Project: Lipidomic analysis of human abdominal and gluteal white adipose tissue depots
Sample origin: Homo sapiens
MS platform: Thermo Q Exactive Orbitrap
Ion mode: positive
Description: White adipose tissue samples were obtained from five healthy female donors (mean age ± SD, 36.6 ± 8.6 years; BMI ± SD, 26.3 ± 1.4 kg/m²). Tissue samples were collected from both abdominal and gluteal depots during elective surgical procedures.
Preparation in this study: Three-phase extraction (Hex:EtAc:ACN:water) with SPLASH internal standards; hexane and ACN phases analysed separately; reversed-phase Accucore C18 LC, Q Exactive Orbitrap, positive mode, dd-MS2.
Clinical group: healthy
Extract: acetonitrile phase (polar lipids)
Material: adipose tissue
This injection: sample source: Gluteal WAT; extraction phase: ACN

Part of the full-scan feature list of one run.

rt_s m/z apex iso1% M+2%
1183 432.9192 5.0e4 - -
1183 761.2222 4.9e4 - -
1186 919.7164 3.2e5 61 29
1186 815.6549 2.1e5 59 -
1186 926.8180 1.1e5 72 -
1186 417.3019 6.3e4 - -
1186 788.6178 6.3e4 - -
1186 457.2745 6.1e4 - -
1186 312.2535 5.2e4 - -
1188 356.3893 6.0e4 - -
1188 299.2223 5.9e4 - -
1188 270.2148 5.8e4 - -
1188 283.2268 5.5e4 - -
1188 409.2726 5.0e4 - -
1188 294.2412 5.0e4 - -
1191 659.5152 5.6e4 - -
1191 251.1639 5.4e4 - -
1191 450.3585 5.4e4 - -
1194 638.3103 5.0e4 - -
1196 773.6643 4.8e5 57 -
1196 566.5716 6.5e4 - -
1196 532.4400 5.5e4 - -
1196 601.4723 5.1e4 - -
1196 415.1067 5.1e4 - -
1199 287.2223 7.0e4 - -
1199 528.9130 5.5e4 - -
1199 648.4638 5.4e4 - -
1199 629.0980 4.3e4 - -
1202 479.1075 6.1e4 - -
1202 353.2690 4.6e4 - -
1204 922.7880 9.8e4 - -
1204 358.1513 7.0e4 - -
1204 341.2328 4.4e4 - -
1207 855.6861 5.8e4 - -
1210 834.7562 4.7e5 57 -
1210 839.7120 3.4e5 61 -
1210 886.7892 1.5e5 61 -
1210 891.7425 1.1e5 - -
1210 255.1961 4.8e4 - -
1212 699.7977 5.4e4 - -
1212 400.8283 5.4e4 - -
1212 306.2432 4.9e4 - -
1212 291.1947 4.7e4 - -
1218 737.5562 5.4e5 39 -
1218 808.7403 4.8e5 - -
1218 813.6954 3.7e5 63 -
1218 860.7718 3.4e5 61 -
1218 865.7270 3.1e5 59 -
1218 732.6009 2.4e5 41 -
1218 371.8854 5.3e4 - -
1223 964.7854 6.2e4 - -
1223 672.5267 6.0e4 - -
1223 532.8829 5.4e4 - -
1223 688.5224 5.4e4 - -
1223 337.2165 4.8e4 - -
1226 924.8031 2.8e5 64 -
1226 929.7590 2.4e5 68 -
1226 411.1200 7.8e4 - -
1226 650.8517 4.6e4 - -
1231 782.7244 3.8e5 53 -
1231 787.6792 3.2e5 51 -
1231 898.7887 2.9e5 63 -
1231 903.7426 2.4e5 - -
1231 330.2645 5.3e4 - -
1231 585.4776 4.8e4 - -
1234 809.7436 2.5e5 - -
1234 890.7802 6.8e4 - -
1234 726.6255 4.8e4 - -
1236 396.9078 6.2e4 - -
1239 928.8335 3.0e5 63 -
1239 448.3513 5.8e4 - -
1239 408.2306 5.5e4 - -
1239 629.5555 5.2e4 - -
1242 343.1322 1.5e5 - -
1242 761.2217 6.1e4 - -
1242 638.3099 5.2e4 - -
1242 407.2829 5.1e4 - -
1242 643.8368 5.0e4 - -
1242 670.5633 4.9e4 - -
1244 417.3019 6.4e4 - -
1244 432.3330 5.7e4 - -
1244 476.3304 5.7e4 - -
1247 787.8430 1.1e5 - -
1247 507.1393 8.2e4 - -
1247 839.7539 6.6e4 - -
1247 314.2778 6.0e4 - -
1247 601.5236 5.9e4 - -
1247 402.3585 5.0e4 - -
1250 926.8182 2.3e5 58 -
1250 764.5731 1.4e5 - -
1250 931.7740 1.3e5 88 -
1250 904.8243 1.2e5 - -
1250 947.7303 1.2e5 - -
1250 896.7981 9.2e4 - -
1250 584.5262 5.7e4 - -
1252 843.6848 4.0e5 55 -
1252 769.5277 2.8e5 49 -
1252 687.2031 5.6e4 - -
1252 359.2056 4.9e4 - -
1252 303.1585 4.3e4 - -
1255 713.5581 2.0e5 45 -
1255 264.9289 5.8e4 - -
1258 730.5854 4.7e5 45 -
1258 751.5139 9.0e4 - -
1258 481.2851 5.0e4 - -
1261 289.1783 4.9e4 - -
1263 888.8035 3.3e5 59 17
1263 893.7592 2.4e5 72 -
1263 448.3517 4.6e4 - -
1266 817.6706 1.3e5 - -
1266 542.9289 5.6e4 - -
1266 699.7978 5.4e4 - -
1266 502.4113 4.7e4 - -
1269 489.8770 5.1e4 - -
1271 283.2267 5.5e4 - -
1271 479.1075 5.2e4 - -
1271 470.8133 4.8e4 - -
1274 862.7880 5.7e5 60 13
1274 867.7438 4.6e5 60 21
1274 883.7168 7.8e4 - -
1274 699.5975 5.1e4 - -
1277 719.8556 1.4e5 - -
1277 893.8007 5.5e4 - -
1277 269.1753 4.4e4 - -
1279 601.4726 5.2e4 - -
1279 684.6143 4.7e4 - -
1279 557.8652 4.7e4 - -
1282 532.8832 5.1e4 - -
1285 841.7275 3.6e5 59 17
1285 857.7021 6.2e4 - -
1285 476.3309 5.5e4 - -
1285 312.2537 4.6e4 - -
1287 836.7718 4.3e5 58 -
1290 493.1234 1.1e5 - -
1290 317.1157 8.7e4 - -
1290 890.7783 4.7e4 - -
1293 306.2433 5.4e4 - -
1293 450.3589 5.3e4 - -
1293 439.3158 5.2e4 - -
1295 930.8494 3.2e5 63 23
1295 294.2411 5.8e4 - -
1295 341.2329 4.9e4 - -
1298 810.7555 3.9e5 55 22
1298 815.7109 3.3e5 52 16
1298 928.8343 2.1e5 71 -
1298 933.7903 1.6e5 65 -
1298 363.1725 5.8e4 - -
1298 381.2259 5.7e4 - -
1301 575.1266 5.4e4 - -
1301 426.2191 5.3e4 - -
1301 303.1585 5.0e4 - -
1303 550.4179 4.1e4 - -
1306 905.8332 4.4e5 38 -
1306 949.7455 1.5e5 - -
1306 577.5202 9.1e4 - -
1306 313.0978 6.0e4 - -
1306 453.1669 5.5e4 - -
1306 319.2251 5.2e4 - -
1306 255.1960 5.2e4 - -
1306 286.9077 4.9e4 - -
1309 514.8769 8.9e4 - -
1309 353.2691 6.6e4 - -
1309 417.3021 5.5e4 - -
1309 255.9786 4.5e4 - -
1311 457.2759 5.6e4 - -
1311 633.8074 4.5e4 - -
1314 474.3803 5.8e4 - -
1317 871.7162 3.9e5 55 -
1317 890.8190 1.9e5 54 -
1317 372.1670 5.7e4 - -
1317 536.8037 5.4e4 - -
1319 855.8302 6.7e4 - -
1319 333.3353 5.3e4 - -
1322 561.1110 7.3e4 - -
1322 698.5945 5.9e4 - -
1322 659.5158 5.1e4 - -
1327 869.7587 1.4e5 52 -
1327 830.8087 5.5e4 - -
1327 531.4095 5.5e4 - -
1327 585.4779 5.1e4 - -
1327 879.7471 4.7e4 - -
1330 864.8033 1.5e5 61 -
1330 461.3285 6.4e4 - -
1330 571.4297 5.3e4 - -
1330 601.5242 4.6e4 - -
1330 675.4165 4.2e4 - -
1330 615.5806 4.1e4 - -
1333 845.7014 9.7e4 - -
1333 289.1782 5.2e4 - -
1333 670.5635 4.4e4 - -
1335 895.7756 1.5e5 - -
1338 313.0981 4.7e4 - -
1341 637.4700 5.2e4 - -
1346 838.7878 1.4e5 56 -
1346 843.7431 1.1e5 60 -
1346 643.8362 5.0e4 - -
1346 396.9079 4.7e4 - -
1349 797.7436 4.7e4 - -
1349 312.2537 4.4e4 - -
1349 483.3430 4.1e4 - -
